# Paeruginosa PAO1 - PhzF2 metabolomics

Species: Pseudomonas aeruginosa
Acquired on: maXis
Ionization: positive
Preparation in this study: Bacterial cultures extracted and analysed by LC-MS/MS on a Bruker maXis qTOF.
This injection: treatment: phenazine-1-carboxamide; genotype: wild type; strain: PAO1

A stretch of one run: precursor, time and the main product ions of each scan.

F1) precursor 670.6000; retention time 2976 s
+++ 25-100%: 133.0823 158.9650 226.9515 265.9580 273.1663 333.9584 362.9299 392.3002 568.8760 667.5536. ++ 5-25%: 173.0125 186.0693 283.1544 294.9421 403.9482 512.3742 668.5222.

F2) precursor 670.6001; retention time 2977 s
+++ 25-100%: 158.9674 226.9521 265.9610 362.9301. ++ 5-25%: 129.9900 137.0103 165.0930 173.0060 197.9773 263.0542 277.1737 363.2963 392.3206 413.2673 430.9182 469.2130 481.4201 498.1368.

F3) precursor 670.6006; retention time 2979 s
+++ 25-100%: 158.9670 226.9511 294.9433 362.9249. ++ 5-25%: 123.9391 129.9947 137.0041 141.1161 237.1460 264.2667 265.9633 393.3024 398.3016 408.3123 511.3865 568.4639 603.5328.

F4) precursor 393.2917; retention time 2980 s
+++ 25-100%: 133.1077 149.0282 165.1060 184.0765 265.2682 281.1740 391.1993 393.2925.

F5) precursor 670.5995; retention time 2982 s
+++ 25-100%: 670.6091. ++ 5-25%: 158.9636 226.9526 294.9427. + 0-5%: 129.9833 153.0010 197.9829 264.9249 265.9666 283.2703 285.0849 392.3069 401.9526 430.9124 531.2753 603.4954 605.4362 668.6408.

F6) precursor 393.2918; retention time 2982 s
+++ 25-100%: 142.9406 149.0228 166.0602 184.0742 281.1738 391.2015.

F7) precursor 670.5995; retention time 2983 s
+++ 25-100%: 158.9626 226.9525 265.9653 362.9284 603.5315. ++ 5-25%: 116.0853 121.0168 157.1011 226.8973 227.9588 260.9110 294.9329 370.9657 387.0996 427.2131 431.9185 499.9273 639.5397.

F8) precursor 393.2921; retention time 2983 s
+++ 25-100%: 149.0256 175.1073 184.0746 281.1740 282.1751 391.1868 393.2934.

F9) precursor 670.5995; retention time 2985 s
+++ 25-100%: 158.9668 226.9517 265.9594. ++ 5-25%: 129.9857 153.0111 197.9814 227.9547 294.9428 300.2864 311.2908 362.9247 391.3071 392.3206 407.3126 413.2979 430.9074 603.5208.

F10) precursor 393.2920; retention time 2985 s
+++ 25-100%: 149.0250 189.0836 238.9901 281.1703 283.9182 391.1985 391.2115.

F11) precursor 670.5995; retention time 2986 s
+++ 25-100%: 138.0552 151.0839 152.0754 158.9676 216.1320 226.9529 242.9241 265.9681 266.9875 283.2751 362.9207 430.9138 528.4519 668.4153. ++ 5-25%: 159.1515 227.9535 364.9298 413.2721.

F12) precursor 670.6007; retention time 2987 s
+++ 25-100%: 226.9516 670.6081. ++ 5-25%: 227.9556 264.2617 362.9304 430.9170. + 0-5%: 129.9855 135.1154 158.9643 167.0661 167.1072 270.9230 294.9381 331.9737 354.1152 391.3162 401.9365 567.8757.

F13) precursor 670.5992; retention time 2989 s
+++ 25-100%: 670.6090. ++ 5-25%: 158.9660 226.9519 265.9589 362.9282 430.9097. + 0-5%: 144.0695 162.9792 165.0928 228.9983 243.9391 294.9413 296.9510 363.9415 397.2171 448.9137 528.3730 668.0540.

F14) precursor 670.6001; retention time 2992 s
+++ 25-100%: 158.9627 226.9534 362.9276 430.9167. ++ 5-25%: 90.9794 227.9524 259.1378 265.9630 294.9403 305.1778 392.3004 407.2962 644.5980 667.5604.

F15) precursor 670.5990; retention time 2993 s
+++ 25-100%: 158.9665 226.9550 362.9279. ++ 5-25%: 90.9738 171.0092 215.1283 264.2726 265.9650 294.9499 330.2494 333.2263 361.2543 377.3208 397.2342 407.2979 430.9146 499.1737 511.3483.

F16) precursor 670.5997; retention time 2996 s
+++ 25-100%: 158.9640 226.9519 362.9299 430.9090. ++ 5-25%: 186.1265 227.9229 227.9579 265.9607 294.9451 296.9437 392.3086 397.2521 465.2035 498.8974 570.5521 605.4390 633.4401 668.5811.

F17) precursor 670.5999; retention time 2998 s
+++ 25-100%: 670.6083. ++ 5-25%: 158.9646 226.9502 294.9380 329.2384 362.9278 397.2290 430.9150. + 0-5%: 134.9971 227.9620 264.2692 293.1234 392.2968 401.2818 449.3636 465.2287 603.5373 635.4205.

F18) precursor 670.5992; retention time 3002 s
+++ 25-100%: 158.9648 226.9512 329.2379 330.2480 362.9309 397.2258 465.2153. ++ 5-25%: 166.1243 223.1361 228.9583 265.9597 294.9391 329.2803 413.2624 430.9137 438.0859 467.2446 498.8962.

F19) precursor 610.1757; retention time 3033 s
+++ 25-100%: 239.0958 299.0629 355.0709 356.0711. ++ 5-25%: 149.0446 167.0553 221.0842 240.0957 281.0518 285.0101 300.0624 357.0656 373.0857 400.9874 415.0361 416.0369 417.0333 418.9952.

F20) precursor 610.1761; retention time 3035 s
+++ 25-100%: 221.0853 239.0948 285.0095 299.0619 355.0702 356.0709. ++ 5-25%: 147.0675 149.0451 167.0572 240.0967 267.0001 281.0540 300.0633 301.0597 357.0678 400.9832 415.0384 418.9914.

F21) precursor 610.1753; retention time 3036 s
+++ 25-100%: 239.0957 299.0622 355.0716 356.0700. ++ 5-25%: 147.0666 149.0462 167.0554 221.0860 240.0977 267.0005 281.0522 285.0099 300.0630 357.0705 400.9836 415.0382 416.0369 418.9950.

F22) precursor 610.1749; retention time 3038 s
+++ 25-100%: 221.0848 239.0961 299.0634 355.0717 356.0734. ++ 5-25%: 147.0670 149.0460 167.0566 240.0982 241.0926 281.0529 285.0105 286.0117 300.0630 357.0693 400.9823 415.0380 418.9936.

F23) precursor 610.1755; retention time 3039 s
+++ 25-100%: 239.0969 299.0623 355.0711 356.0735. ++ 5-25%: 149.0454 167.0556 221.0847 240.0970 267.0003 281.0516 285.0110 300.0638 357.0711 358.0728 373.0855 415.0369 416.0393 418.9959.

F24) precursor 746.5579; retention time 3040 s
+++ 25-100%: 184.0739 605.5513 606.5571. ++ 5-25%: 226.9503 265.2499 270.9766 294.9395 308.2947 339.2932 341.3091 607.5627. + 0-5%: 111.1138 117.0922 125.0012 247.2427 267.2730 310.3123 604.5256.

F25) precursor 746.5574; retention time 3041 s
+++ 25-100%: 184.0743 605.5497 606.5522. ++ 5-25%: 226.9530 265.2534 267.2668 270.9817 308.2918 339.2836 465.3221 607.5604. + 0-5%: 120.0821 135.1174 336.9315 341.3049 404.9070 474.9188 482.3329.

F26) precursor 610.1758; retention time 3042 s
+++ 25-100%: 239.0953 299.0615 355.0703 356.0711. ++ 5-25%: 147.0658 149.0451 167.0554 221.0846 241.0931 281.0522 285.0097 286.0073 300.0613 357.0677 373.0809 400.9825 415.0396 418.9920.

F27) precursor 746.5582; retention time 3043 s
+++ 25-100%: 184.0735 605.5499 606.5550. ++ 5-25%: 123.1174 185.0748 226.9540 227.2043 265.2519 267.2668 270.9810 308.2933 339.2918 340.2950 483.3203 607.5546. + 0-5%: 200.9500 255.2343 464.3182.

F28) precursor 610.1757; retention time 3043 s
+++ 25-100%: 221.0861 239.0974 299.0644 355.0714 356.0737. ++ 5-25%: 147.0662 149.0461 167.0563 222.0872 240.0964 266.9990 281.0505 285.0121 300.0667 357.0701 400.9849 415.0385 416.0381.

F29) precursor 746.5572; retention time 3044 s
+++ 25-100%: 184.0735 605.5514 606.5552. ++ 5-25%: 121.0970 135.0025 200.9559 226.9532 242.9305 265.2535 267.2721 270.9780 308.2946 339.2922 341.3077 404.9136 419.2575 607.5593. + 0-5%: 482.3247.

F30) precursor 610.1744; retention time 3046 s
+++ 25-100%: 239.0959 299.0612 355.0705 356.0722. ++ 5-25%: 147.0650 149.0458 167.0562 221.0834 240.0962 267.0008 281.0515 285.0089 300.0611 301.0616 357.0669 373.0824 415.0341 418.9955.

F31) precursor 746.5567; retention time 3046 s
+++ 25-100%: 184.0741 605.5496 606.5522. ++ 5-25%: 185.0785 226.9489 265.2557 270.9836 308.2940 339.2868 341.3065 421.2573 464.2969 607.5599. + 0-5%: 271.9784 309.2989 336.9234 362.9297 482.3176.

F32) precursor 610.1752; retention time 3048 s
+++ 25-100%: 239.0950 299.0623 355.0706 356.0716. ++ 5-25%: 149.0449 167.0556 221.0857 240.0959 241.0966 266.9980 281.0532 285.0101 286.0131 300.0634 357.0693 415.0393 418.9952 489.0593.

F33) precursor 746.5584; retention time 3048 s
+++ 25-100%: 184.0739 605.5488 606.5540. ++ 5-25%: 200.9515 226.9517 265.2524 270.9826 308.2939 339.2926 341.3066 607.5559. + 0-5%: 121.1019 135.0020 151.1617 185.0835 269.9996 309.2970 446.3054.

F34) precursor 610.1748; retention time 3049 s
+++ 25-100%: 221.0849 239.0956 299.0624 355.0706 356.0712. ++ 5-25%: 147.0666 149.0463 167.0549 240.0964 281.0535 285.0101 300.0656 301.0607 344.9782 357.0710 415.0383 416.0380 418.9887.

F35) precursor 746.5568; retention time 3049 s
+++ 25-100%: 184.0759 605.5502 606.5554. ++ 5-25%: 95.0878 137.1337 185.0798 226.9558 265.2569 267.2678 270.9774 308.2917 309.3007 310.3140 339.2897 341.3042 607.5566 700.3508. + 0-5%: 97.1006.

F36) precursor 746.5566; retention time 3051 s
+++ 25-100%: 184.0742 605.5498 606.5522. ++ 5-25%: 226.9517 265.2539 308.2936 339.2873 607.5517 608.5499. + 0-5%: 181.1359 200.9559 204.0794 309.3021 310.3078 338.9751 464.3104 604.6180 744.5968.

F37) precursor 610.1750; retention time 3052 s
+++ 25-100%: 149.0446 239.0933 299.0613 355.0699 356.0702. ++ 5-25%: 147.0661 167.0559 221.0838 240.0950 281.0526 285.0105 300.0608 301.0604 344.9784 357.0686 373.0801 415.0373 418.9940.

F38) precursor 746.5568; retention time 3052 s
+++ 25-100%: 184.0734 605.5484 606.5515. ++ 5-25%: 226.9494 321.2755 339.2873 341.3000 603.5258 607.5548. + 0-5%: 93.0697 109.1042 158.9612 265.2600 267.2729 283.0149 308.2937 340.2966 482.3284.

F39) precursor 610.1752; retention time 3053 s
+++ 25-100%: 239.0970 299.0649 355.0710 356.0706. ++ 5-25%: 135.0015 147.0668 149.0459 221.0868 222.0860 241.0960 266.9981 281.0489 285.0099 286.0095 357.0680 400.9833 415.0339 418.9982.

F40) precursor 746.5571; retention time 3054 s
+++ 25-100%: 184.0745 605.5493 606.5513. ++ 5-25%: 104.1058 185.0784 237.2469 242.9209 265.2527 267.2750 269.2760 293.2299 308.2906 339.2822 341.3084 465.3318 603.5430 605.0790 607.5527.

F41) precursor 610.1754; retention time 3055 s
+++ 25-100%: 221.0828 239.0941 285.0104 299.0633 355.0709 356.0703 357.0687. ++ 5-25%: 147.0677 149.0458 167.0556 240.0995 267.0009 281.0512 300.0638 301.0585 358.0662 415.0381 418.9969.

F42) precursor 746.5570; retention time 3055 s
+++ 25-100%: 184.0733 605.5486 606.5583. ++ 5-25%: 109.1003 111.1221 124.0165 137.1337 139.1143 185.0762 226.9497 270.9799 308.2945 310.3166 321.2735 341.3072 464.3149 607.5571 608.5563.

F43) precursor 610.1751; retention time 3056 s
+++ 25-100%: 221.0850 239.0960 299.0613 355.0701 356.0713. ++ 5-25%: 149.0459 167.0552 225.0411 240.0966 266.9990 281.0511 285.0106 300.0625 357.0690 373.0833 415.0353 419.0005 489.0547.

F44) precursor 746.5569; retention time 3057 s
+++ 25-100%: 184.0740 605.5508 606.5508. ++ 5-25%: 121.1055 123.1191 151.1473 226.9509 247.2393 267.2656 270.9690 308.2981 339.2925 362.9176 444.8498 461.3216 482.3151 603.5381 607.5519.

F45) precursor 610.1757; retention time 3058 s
+++ 25-100%: 239.0958 299.0624 355.0698 356.0711. ++ 5-25%: 149.0459 167.0577 200.9550 221.0855 240.0938 281.0518 285.0097 286.0115 300.0657 344.9746 357.0670 415.0380 418.9943 419.9963.

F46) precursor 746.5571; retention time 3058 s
+++ 25-100%: 184.0755 605.5488 606.5576. ++ 5-25%: 133.0890 155.0069 158.9629 167.1816 218.9881 226.9533 265.2523 266.2563 272.9526 292.1070 308.2950 339.2868 341.3001 366.1515 607.5557.

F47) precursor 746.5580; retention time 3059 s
+++ 25-100%: 184.0738 605.5471 606.5526. ++ 5-25%: 185.0761 265.2548 267.2705 308.2951 339.2914 340.2896 464.3051 607.5579. + 0-5%: 136.1271 228.2106 311.3163 326.3026 339.0241 341.3010 603.5352.

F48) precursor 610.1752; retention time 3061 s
+++ 25-100%: 149.0468 239.0946 299.0646 355.0703 356.0726 357.0683. ++ 5-25%: 147.0656 167.0576 221.0850 222.0908 240.0953 281.0515 285.0122 301.0562 344.9753 358.0643 375.0794 415.0368.

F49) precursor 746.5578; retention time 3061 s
+++ 25-100%: 184.0742 605.5492 606.5533. ++ 5-25%: 95.0892 124.9971 155.1706 161.1190 265.2513 267.2696 272.9528 274.9966 308.2910 310.3134 339.2800 340.2927 341.3068 471.0110 607.5529.

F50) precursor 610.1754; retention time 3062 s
+++ 25-100%: 355.0695 356.0698 357.0688. ++ 5-25%: 149.0443 167.0542 184.0792 221.0852 239.0964 240.0974 241.0929 281.0481 285.0107 286.0145 287.0125 299.0598 300.0609 358.0671 418.9942.

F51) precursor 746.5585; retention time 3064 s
+++ 25-100%: 184.0746 605.5510 606.5531. ++ 5-25%: 111.1157 170.2136 265.2531 266.2547 267.2650 308.2952 339.2940 341.2996 426.3211 464.3112 482.3243 603.5374 607.5492. + 0-5%: 340.3018 341.3392.

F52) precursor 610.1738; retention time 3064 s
+++ 25-100%: 149.0452 221.0827 239.0940 285.0091 299.0620 355.0703 356.0710. ++ 5-25%: 167.0555 225.0478 281.0522 300.0647 301.0614 357.0710 400.9834 415.0451 418.0415 418.9974 489.0561.

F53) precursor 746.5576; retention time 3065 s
+++ 25-100%: 184.0737 605.5505 606.5544. ++ 5-25%: 121.0976 265.2461 267.2707 308.2957 339.2914 340.2847 341.3022 483.3285 561.4357 603.5289 607.5524 608.5712. + 0-5%: 200.9503 310.3173 480.2864.

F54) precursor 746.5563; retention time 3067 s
+++ 25-100%: 184.0737 605.5493 606.5530. ++ 5-25%: 121.1033 185.0757 265.2543 266.2568 267.2698 283.2650 288.9294 308.2938 309.2969 339.2877 341.3085 482.3423 483.3157 603.5378 607.5572.

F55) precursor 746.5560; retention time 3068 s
+++ 25-100%: 184.0739 605.5518 606.5527. ++ 5-25%: 97.0968 158.9658 179.1162 185.0788 265.2514 266.2686 308.2980 310.3103 462.3002 475.2192 482.3253 603.5428 606.4740 607.5604 608.5687.

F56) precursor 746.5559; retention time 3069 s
+++ 25-100%: 184.0751 605.5507 606.5558. ++ 5-25%: 109.1012 185.0767 265.2570 266.2583 267.2660 274.0904 308.2941 309.3029 339.2916 607.5585. + 0-5%: 149.1323 177.1655 198.0575 204.0853 483.3327.

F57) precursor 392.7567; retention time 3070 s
+++ 25-100%: 133.0822 149.0258 161.9655 163.9988 171.0136 184.0744 214.9269 232.9284 250.9346 255.9181 264.2699 265.2484 310.0424 323.2213 339.2334 345.1292 377.2455.

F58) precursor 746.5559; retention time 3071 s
+++ 25-100%: 184.0753 605.5496 606.5514. ++ 5-25%: 265.2528 267.2675 308.2969 311.1182 340.2911 464.3027 603.5380 607.5513 608.5513. + 0-5%: 111.1220 158.9672 226.9553 314.2756 484.3517 676.5300.

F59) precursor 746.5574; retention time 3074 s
+++ 25-100%: 184.0726 605.5529 606.5514. ++ 5-25%: 111.1158 168.0674 248.2471 265.2500 308.2979 309.2971 339.2881 340.2871 341.3033 603.5420 607.5495. + 0-5%: 136.1228 150.1370 277.1805 480.3303.

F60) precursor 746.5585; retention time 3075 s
+++ 25-100%: 184.0735 605.5518 606.5554. ++ 5-25%: 98.9867 154.1739 185.0751 199.1756 200.9672 223.1746 248.2392 265.2492 267.2664 308.3004 310.3133 464.3168 508.3601 607.5501 608.5564.

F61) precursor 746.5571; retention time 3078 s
+++ 25-100%: 184.0742 605.5510 606.5557. ++ 5-25%: 97.1007 158.9642 265.2516 308.2955 311.3138 339.2876. + 0-5%: 124.0145 127.1494 147.1191 180.0382 293.9899 294.9350 578.4537 605.8917 607.5507.

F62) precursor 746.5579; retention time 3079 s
+++ 25-100%: 605.5500 606.5543. ++ 5-25%: 123.1189 163.1469 173.1001 184.0730 186.0768 265.2489 267.2642 268.2731 294.9355 308.2956 311.3157 339.2896 340.2924 543.2718 603.5358 607.5545.

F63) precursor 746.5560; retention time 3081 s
+++ 25-100%: 605.5509 606.5511. ++ 5-25%: 184.0733 265.2546 308.2986 310.3047 339.2841 340.2942 341.3064 607.5580. + 0-5%: 135.0045 148.0344 267.2737 280.2642 388.8500 404.9039 482.3287 603.5360.

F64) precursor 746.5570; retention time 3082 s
+++ 25-100%: 184.0735 605.5511 606.5538. ++ 5-25%: 104.9332 109.1003 121.1021 134.9999 149.1349 152.1512 204.0894 213.1837 223.1064 262.0105 308.3015 421.2827 482.3316 578.5346 607.5616.

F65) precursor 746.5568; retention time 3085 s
+++ 25-100%: 184.0747 605.5532 606.5562. ++ 5-25%: 164.0067 167.0380 168.0675 204.0858 265.2556 299.1296 308.2994 339.2862 340.2856 341.3049 430.9242 490.3398 511.4005 607.5616 608.5579.

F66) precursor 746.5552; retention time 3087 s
+++ 25-100%: 184.0754 605.5499 606.5536. ++ 5-25%: 113.1349 135.0033 137.1337 185.0784 227.1989 265.2504 267.2699 290.9972 308.2919 310.3017 339.2826 341.2961 353.1282 419.2648 607.5595.

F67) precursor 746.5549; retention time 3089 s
+++ 25-100%: 184.0730 265.2511 267.2664 605.5503 606.5518. ++ 5-25%: 111.1168 165.1615 268.1214 288.9071 306.2858 308.2957 309.3026 310.3182 317.9018 339.2874 341.3061 443.2183 607.5557.

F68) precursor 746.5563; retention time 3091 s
+++ 25-100%: 184.0746 605.5471 606.5577. ++ 5-25%: 109.1018 123.1187 137.1379 158.9632 174.9382 185.0773 265.2555 268.2678 321.2857 323.9142 493.8928 570.8248 603.5420 605.6124 607.5538.

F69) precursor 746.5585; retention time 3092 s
+++ 25-100%: 184.0738 605.5504 606.5539. ++ 5-25%: 133.1007 139.1506 168.1499 247.2424 265.2506 267.2701 274.0906 308.2938 312.3156 339.2881 341.2988 404.8360 605.7494 607.5568 608.5540.

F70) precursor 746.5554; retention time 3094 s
+++ 25-100%: 184.0753 605.5518 606.5541 607.5576. ++ 5-25%: 95.0874 111.1139 121.0979 126.0555 138.0553 168.1811 266.2766 267.2719 308.2964 310.3243 341.3071 366.1408 482.3249 608.5381.

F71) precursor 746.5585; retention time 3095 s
+++ 25-100%: 184.0741 605.5521 606.5530. ++ 5-25%: 137.1360 158.9681 227.2087 261.9171 265.2499 267.2687 308.2952 323.2929 339.2845 341.3130 579.5248 593.5862 607.5696. + 0-5%: 309.3058 310.3124.

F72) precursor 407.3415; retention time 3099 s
+++ 25-100%: 184.0726 264.2730. ++ 5-25%: 95.0832 148.0366 172.9900 179.0706 185.0761 265.2755 280.2671 299.8273 332.2196 377.2567.

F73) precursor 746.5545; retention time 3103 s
+++ 25-100%: 184.0746 605.5519 606.5497. ++ 5-25%: 123.1124 126.0508 158.9657 185.0860 264.2714 265.2541 268.1059 308.2956 310.3133 339.2894 341.3056 379.9073 445.1431 483.3197 607.5565.

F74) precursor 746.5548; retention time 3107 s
+++ 25-100%: 184.0763 605.5519 606.5541. ++ 5-25%: 121.1001 136.9384 137.1386 138.0552 158.9635 200.9522 204.0802 293.9663 308.2924 313.9275 341.2976 342.3209 449.1425 561.4509 607.5612.

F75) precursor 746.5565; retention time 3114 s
+++ 25-100%: 605.5511 606.5564. ++ 5-25%: 109.1045 133.0846 158.9642 184.0748 185.0787 265.2530 267.2657 283.0205 308.2840 608.5661 637.6700.
